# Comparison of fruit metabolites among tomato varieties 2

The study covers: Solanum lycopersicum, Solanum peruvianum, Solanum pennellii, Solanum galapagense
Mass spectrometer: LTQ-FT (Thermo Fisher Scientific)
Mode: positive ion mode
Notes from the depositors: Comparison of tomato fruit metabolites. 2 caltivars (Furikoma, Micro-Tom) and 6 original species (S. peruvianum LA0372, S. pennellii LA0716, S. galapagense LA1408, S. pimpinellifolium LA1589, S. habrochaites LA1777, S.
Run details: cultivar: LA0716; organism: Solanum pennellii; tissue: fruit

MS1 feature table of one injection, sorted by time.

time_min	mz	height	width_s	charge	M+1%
28.03	224.186	2.0e4	33	-	-
28.03	657.348	1.4e4	96	-	-
28.07	539.620	1.2e4	33	1	45
28.13	249.206	3.1e4	27	-	-
28.30	236.184	6.2e4	31	-	-
28.30	273.076	3.1e4	8	-	-
28.33	815.239	3.1e4	7	-	-
28.33	224.186	1.3e4	7	-	-
28.36	142.097	6.5e4	26	-	-
28.36	378.038	3.3e4	24	-	-
28.36	638.325	2.9e4	22	-	-
28.36	380.028	2.1e4	32	-	-
28.36	637.311	1.2e4	26	-	-
28.36	470.357	1.2e4	26	-	-
28.39	207.159	1.3e4	62	-	-
28.43	236.184	6.7e4	8	-	-
28.43	655.332	3.3e4	38	-	-
28.43	810.901	2.6e4	16	-	-
28.43	308.001	1.6e4	12	-	-
28.43	690.369	1.3e4	26	-	-
28.46	637.322	7.6e4	28	-	-
28.46	266.233	4.3e4	51	-	-
28.46	1028.836	2.0e4	16	-	-
28.49	377.041	7.3e4	20	1	12
28.49	540.604	1.3e4	69	-	-
28.53	236.184	5.9e4	12	-	-
28.53	1090.107	4.1e4	20	2	119
28.53	1090.327	1.4e4	8	-	-
28.53	539.618	1.3e4	28	-	-
28.56	1029.087	3.5e4	24	-	-
28.56	1090.860	3.2e4	18	-	-
28.56	823.412	2.8e4	8	-	-
28.56	1029.338	2.2e4	20	-	-
28.56	1089.857	1.7e4	22	-	-
28.59	1090.358	4.9e4	18	-	-
28.63	377.042	6.0e4	12	-	-
28.63	1029.590	1.9e4	20	-	-
28.63	224.186	1.7e4	16	-	-
28.66	207.159	1.4e4	35	-	-
28.66	641.353	1.3e4	20	-	-
